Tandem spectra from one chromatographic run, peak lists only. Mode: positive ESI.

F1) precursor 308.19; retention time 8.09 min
     mass intensity
 117.0163         2
 161.9631         3
 187.2387         3
 207.9836         5
 209.2533         3
 217.2656         3
 222.1752         2
 234.0652         2
 237.1000         3
 238.0273         3
 240.1691         2
 245.1438         4
 246.2460         7
 247.2877         3
 248.1264        12
 260.1467         2
 262.0609        15
 263.2371        11
 264.2720         5
 265.2644         3
 266.0641         7
 271.9555         6
 275.2083         3
 276.0156        12
 276.8087         2
 289.3491         4
 290.1007       100
 291.0535        26
 291.7784         3
 299.2313         2

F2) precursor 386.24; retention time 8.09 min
     mass intensity
 159.1460         2
 161.9303         3
 211.2223         4
 218.2624         4
 243.2005         3
 256.8363         2
 272.1180         3
 277.1660         2
 295.0937         2
 298.8974         2
 304.0593         3
 305.0598         2
 307.1911         6
 312.2409         6
 322.1783         5
 323.0179        10
 324.0694         2
 326.3423        13
 327.3225         3
 333.3368         3
 339.9438         3
 341.1238        80
 342.2561        22
 343.2711         5
 350.2504        10
 351.0261        10
 356.3145         2
 358.0660         4
 359.2243         3
 368.1427       100
 369.2511        41
 371.8514         6
 377.0955         3

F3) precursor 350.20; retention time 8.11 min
     mass intensity
 122.1259         4
 167.0679         3
 168.0557         3
 190.0617         3
 192.1007         3
 195.8910         4
 231.1818         2
 237.1293         3
 248.0701         5
 249.2447         4
 260.0536         4
 262.1558         4
 267.2815         2
 270.1575         3
 272.3281         4
 274.1138         5
 277.1414         7
 278.1776         2
 286.1656         4
 288.3204         9
 290.2538         7
 293.3658         4
 300.0765         3
 303.3600         2
 304.2809        40
 305.2526         9
 306.2313        21
 307.3009         6
 309.0459         4
 314.2476        13
 318.0440         6
 327.6972         3
 331.2914         6
 332.0978       100
 333.1244        42
 334.0883         5

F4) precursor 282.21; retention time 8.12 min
     mass intensity
 125.9092         6
 157.0200         2
 204.0846         2
 208.2417         3
 222.1583        16
 224.1395         5
 236.1822         9
 237.1843        11
 238.1088        13
 238.9931         7
 246.0174         6
 249.9097         5
 252.2746         4
 257.7726         8
 261.0576         3
 264.1956       100
 265.1953        13

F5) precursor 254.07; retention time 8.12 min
     mass intensity
  81.0709         2
  88.0051        12
 102.0147        22
 114.1052         6
 120.1436         2
 130.0401         7
 138.1433         5
 145.9838         6
 148.0340        26
 155.1595         3
 161.1537         2
 162.0731        23
 163.1865         4
 165.0726         3
 166.1580         6
 170.0528         6
 179.1214         2
 179.9963        12
 185.9872         6
 190.2262         8
 192.1771         3
 193.0694         4
 195.0166         4
 208.1634        17
 210.2408         7
 216.2258         4
 218.2398         9
 220.8046         4
 222.0333        14
 223.8167         3
 226.0202         6
 235.0833        46
 236.0137       100
 237.2470        18
 247.7179         3

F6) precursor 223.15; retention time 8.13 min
     mass intensity
  82.1102         2
 102.9173        10
 111.9489         2
 116.1240         3
 117.0625         4
 121.0805        66
 121.9810        27
 123.9374         5
 130.9464        63
 131.8305        48
 137.0323         3
 139.1520         3
 141.1164         3
 145.0826         9
 148.1288         9
 148.9369        12
 150.1963         4
 162.9879        41
 164.0243        25
 164.9259         2
 167.0869         2
 177.0119        18
 179.0623         8
 180.9384        10
 187.1597         3
 191.1527         8
 195.0773        16
 195.8377         4
 205.0913       100
 206.0548        31

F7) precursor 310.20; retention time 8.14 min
     mass intensity
 140.1308         3
 167.1002         4
 168.1176         5
 222.2525         3
 226.0405         8
 240.2235         4
 246.2001         3
 248.0702         4
 250.2656        11
 250.9956         4
 254.1963         3
 262.0535         2
 263.9831        19
 266.0796         7
 266.8648         3
 273.8586         4
 277.9139         2
 282.2293         3
 292.2282       100
 293.0479         4
 301.1847         3

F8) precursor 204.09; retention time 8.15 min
     mass intensity
 125.8288        22
 130.0150         3
 138.0701        12
 140.9491         4
 144.0857         4
 148.0374         2
 158.1433         4
 162.0531         3
 167.9898        23
 176.1374        14
 186.0022       100
 187.1220        16
 195.0916         3

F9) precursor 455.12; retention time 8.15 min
     mass intensity
 240.2614         2
 278.0362         2
 286.3111         2
 295.2003         2
 312.1769         2
 319.2762         3
 338.3080         2
 346.1747         3
 347.0209         4
 359.1465         2
 366.2673         3
 370.3263         3
 375.2314         5
 376.2003         3
 380.3300         3
 381.2797         2
 392.1174         6
 393.2044         6
 394.2021         5
 396.3624         3
 400.1485         4
 401.1005        10
 408.3385         5
 408.9656        10
 410.2363        14
 411.1473         9
 412.3636         6
 417.9684         6
 418.9439        22
 423.2813         4
 433.8922         4
 436.2310        52
 437.1326       100
 438.2348        13
 446.2761         3

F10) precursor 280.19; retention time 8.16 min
     mass intensity
  99.0185         2
 136.1657         3
 166.0900         2
 167.0261         3
 176.1834         4
 177.1792         2
 187.1563         2
 194.2251         3
 208.0595        10
 218.1561         8
 219.2470         2
 220.0554         6
 222.2619         2
 234.2585        12
 236.1267         7
 238.2457         2
 243.9532         4
 245.2486         3
 248.2672         7
 252.0645         9
 253.0406         2
 262.0751       100
 263.0200        13
 268.2186         3

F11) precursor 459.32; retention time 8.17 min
     mass intensity
 209.0130         4
 216.1049         3
 217.0464         4
 236.8250         3
 270.9715         3
 288.2467         3
 289.2390         7
 305.1310         8
 334.2509         3
 353.2862         3
 359.2723         5
 363.0553         3
 377.3047         4
 378.3126         7
 380.2170         4
 395.2778         7
 397.0859        11
 399.9043         6
 405.2423        10
 413.0519         6
 414.3187         7
 415.2400        25
 416.4332        14
 423.0681        11
 423.9646         6
 427.5039         3
 428.3933         4
 429.2467         3
 430.7244         5
 432.4222         6
 440.1887         9
 441.1165       100
 442.2897        57
 443.1071         7
 450.4289        10
 453.5076         3

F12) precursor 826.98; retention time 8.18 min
     mass intensity
 278.1382         5
 416.3596         6
 479.2497         7
 481.3219        15
 665.5485         8
 677.1215         5
 679.9721        12
 702.3348         7
 745.1752        15
 746.9841        10
 754.5391         9
 761.5544        16
 763.2896         5
 764.1337        14
 765.3420        47
 766.2886         9
 767.3691        13
 779.1940         6
 782.4201        42
 783.0896        14
 808.0531        24
 808.9665       100
 815.3896        30

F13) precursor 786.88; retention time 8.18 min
     mass intensity
 264.2784         6
 394.1384        14
 400.3047         5
 405.2953         3
 558.4008        13
 564.5993        14
 570.0256         7
 626.4028        13
 665.2838        10
 673.1315         3
 693.4549         7
 706.1351        14
 707.0478         7
 723.9667        16
 725.0756        10
 731.5179        21
 741.0797         6
 742.1346         5
 743.1978        11
 750.2121         9
 759.0244         5
 759.9786        53
 768.3545        63
 769.0833       100
 770.5375        14
 777.4791        16

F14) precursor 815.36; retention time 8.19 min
     mass intensity
 374.1584        43
 396.8673        38
 399.1597        30
 403.2141         9
 475.0259        18
 478.3896        32
 519.2839        28
 576.5301        23
 582.5295        50
 595.1448        30
 599.1488        23
 610.6943        12
 633.4121        24
 637.8833        70
 643.4616         8
 697.9298        45
 771.1685        74
 784.5626        46
 797.3558       100

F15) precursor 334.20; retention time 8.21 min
     mass intensity
 110.0062         3
 125.0774         3
 160.0889         4
 174.2234         6
 176.0840        22
 181.8276         3
 205.2086         4
 210.0548         4
 214.0862         6
 219.1384         3
 220.2285         5
 243.2847         4
 244.0550         5
 245.2582         3
 247.1607         3
 258.1973         4
 260.2761         4
 261.2723         9
 261.9893         4
 264.2079         6
 270.3307         4
 272.3004        21
 274.0724         7
 275.1685         4
 277.2695         3
 288.2179        23
 289.3329         5
 290.1647        28
 291.0291         3
 298.2236        13
 304.1441         6
 306.2259         5
 311.8861         6
 314.2970         6
 316.1781       100
 317.1451        26

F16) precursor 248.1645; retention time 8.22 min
     mass intensity
 108.9740         2
 148.1420         3
 159.9879         2
 161.0195         4
 171.1357         1
 179.1351         4
 185.1176         1
 188.2370         1
 191.8710         2
 198.1319        41
 202.2247         4
 203.1031         3
 204.2505         3
 206.1658         3
 213.1476         4
 220.1388         1
 230.1203        48
 231.1578         4
 233.1835         2
 248.1675       100

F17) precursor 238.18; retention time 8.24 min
     mass intensity
 164.0502         4
 178.0561       100
 192.1078         4
 196.2151         2
 206.2029         3
 220.0997        33

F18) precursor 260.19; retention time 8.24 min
     mass intensity
 114.0239         4
 156.0401       100
 174.0396         2
 188.0978         2
 200.0490         2
 201.1725         5
 214.1299        12
 215.1897         3
 218.1172        22
 219.2398         3
 232.1756         6
 242.1442        30
 242.8996        11
 251.1394         3

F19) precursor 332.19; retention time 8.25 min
     mass intensity
 148.0557         3
 176.1857         3
 190.1295         3
 206.0746         3
 214.0282         2
 218.1130         3
 230.0307         3
 235.1279         4
 236.1438         3
 242.9827         2
 245.1465         2
 246.2101         3
 258.2023         9
 268.3344         2
 269.0560         5
 271.0889         5
 272.1613         5
 278.2679         3
 286.2068        15
 287.1599         8
 288.1903        14
 289.0930         6
 290.1690         6
 296.1988         7
 300.1940         4
 302.1331         2
 304.2531         4
 314.0830       100
 315.0345        20

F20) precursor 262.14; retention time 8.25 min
     mass intensity
 160.1129         3
 175.1943         3
 188.0719         3
 189.1821        10
 190.2080         2
 198.1858         2
 200.1877         4
 201.7939         7
 203.2500         4
 204.0927         6
 212.0531         3
 216.0670        29
 216.9351         2
 218.2543         7
 220.1177        18
 225.9301         4
 230.0876         4
 232.9848         3
 234.2020         7
 240.9460         2
 244.0991       100
 244.9492        10
 247.2718         5
 250.2490         3

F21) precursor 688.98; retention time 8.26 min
     mass intensity
 265.3328         9
 323.2064         4
 329.1255         4
 350.2999         6
 450.2961         7
 457.0371         5
 526.2832         3
 527.1707         7
 551.0628         5
 556.4219         4
 559.3843         6
 570.4430         2
 571.2109         3
 572.1305         3
 583.2192        10
 588.5313         3
 591.0580         6
 596.1168         2
 614.5306         3
 625.9132         4
 634.4498         9
 634.9518         3
 642.2404         9
 643.1954         4
 644.2521         7
 646.7010         3
 652.3381        20
 653.1570        16
 656.1942         2
 659.2729        17
 667.8618        10
 670.1658        45
 671.1477       100
 671.7048         5
 679.9249         6

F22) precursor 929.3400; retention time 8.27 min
     mass intensity
 388.3333         4
 476.8617        19
 480.2504        21
 509.3368        25
 574.1330        13
 576.1341        14
 771.7423        45
 889.2812       100
 891.3651        12
 911.2535        22
 919.6570        97

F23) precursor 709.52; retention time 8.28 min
     mass intensity
 330.0423         5
 350.9414         2
 377.1194         5
 406.9727         7
 412.9558         4
 421.9282        11
 449.2522         9
 462.2072        10
 486.0830         7
 495.0458         2
 505.3878        15
 520.1097         4
 532.0352         6
 533.1621         8
 568.6006         8
 572.7381         7
 592.0771         9
 609.1561         4
 616.8685         5
 626.8441         6
 629.8450        12
 645.0786         8
 647.2794         4
 648.2821         3
 655.0335        18
 664.0699         6
 665.2841        30
 666.5324         3
 679.8369         9
 691.0934       100
 692.0090        48

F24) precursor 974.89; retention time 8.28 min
     mass intensity
 363.2170        19
 397.9699        16
 592.3605        21
 600.1552        46
 611.2213        21
 684.9263        95
 736.4033        51
 780.0389        32
 782.7471        43
 875.9954        38
 884.4490        26
 889.3773        83
 952.4920       100
 956.1508        68

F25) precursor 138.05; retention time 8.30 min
     mass intensity
  67.0833         4
  68.9142        10
  96.0094       100
 120.0058        29

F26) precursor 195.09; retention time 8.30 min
     mass intensity
  88.9873         2
 134.9321         3
 136.1257         3
 137.9551       100
 150.0691         2
 150.8221         3
 153.0508         8
 163.0467         5
 166.9937        10
 176.9933        32
 179.1390         7
 183.1095         4
 186.1373         2

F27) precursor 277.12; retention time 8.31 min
     mass intensity
 147.1121        10
 161.0730         5
 163.1093         3
 187.1016         8
 189.0683         4
 206.0999         4
 215.1195         3
 216.1399         5
 217.0689         8
 218.0804         7
 219.1575         5
 230.9956        41
 232.1163         4
 232.9030        14
 234.0110         9
 235.1405         8
 242.2596         2
 245.1826         4
 249.1717        18
 254.1436         2
 258.1597         3
 259.0569       100
 260.1652         9

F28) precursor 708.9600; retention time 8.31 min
     mass intensity
 261.0345         8
 283.0833         2
 284.2251        27
 344.1992         4
 366.0855        22
 399.1191         7
 400.1104         5
 458.1667         2
 491.2329        12
 511.2942        23
 547.0513         8
 575.1775        17
 614.1551        17
 615.0901        12
 627.3588        39
 629.3643        14
 641.1107        30
 647.2611        24
 658.5661        18
 663.3837        24
 672.2003        12
 673.0768        34
 674.3832        25
 675.2810        28
 677.1972         9
 681.0781        18
 689.7299        20
 690.5006       100
 691.3871        82
 692.2967        40

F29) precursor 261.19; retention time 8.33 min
     mass intensity
 139.1394         2
 156.0740        50
 157.1206       100
 215.2492         4
 217.1206         5
 218.1719        18
 219.0390        55
 229.2034         2
 243.0275        14
 244.1438         4
 246.0498        41
 246.9773         3

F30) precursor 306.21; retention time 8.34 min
     mass intensity
 133.1735         2
 138.0149         2
 159.1947         3
 174.1534         2
 178.1203         3
 194.2248         2
 198.8300         3
 205.9724         3
 219.2291         8
 220.1654        11
 221.0350         3
 227.1030         2
 229.2742         4
 232.1607         3
 232.8709         3
 244.1885        13
 246.0801         4
 247.0232         6
 251.1579         3
 258.1242         2
 260.1257        22
 261.0417        11
 262.1864        89
 263.1599        15
 265.1522         3
 269.8414         4
 270.8861         5
 273.1432         3
 273.9529         3
 277.8736         5
 283.1551         4
 285.0584         4
 285.9968         4
 288.0865       100
 289.1813        34
 296.7662         3

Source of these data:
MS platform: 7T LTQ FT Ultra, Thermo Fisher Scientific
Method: reverse phase LC, positive ESI, FT-ICR
Run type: pooled QC
Dataset: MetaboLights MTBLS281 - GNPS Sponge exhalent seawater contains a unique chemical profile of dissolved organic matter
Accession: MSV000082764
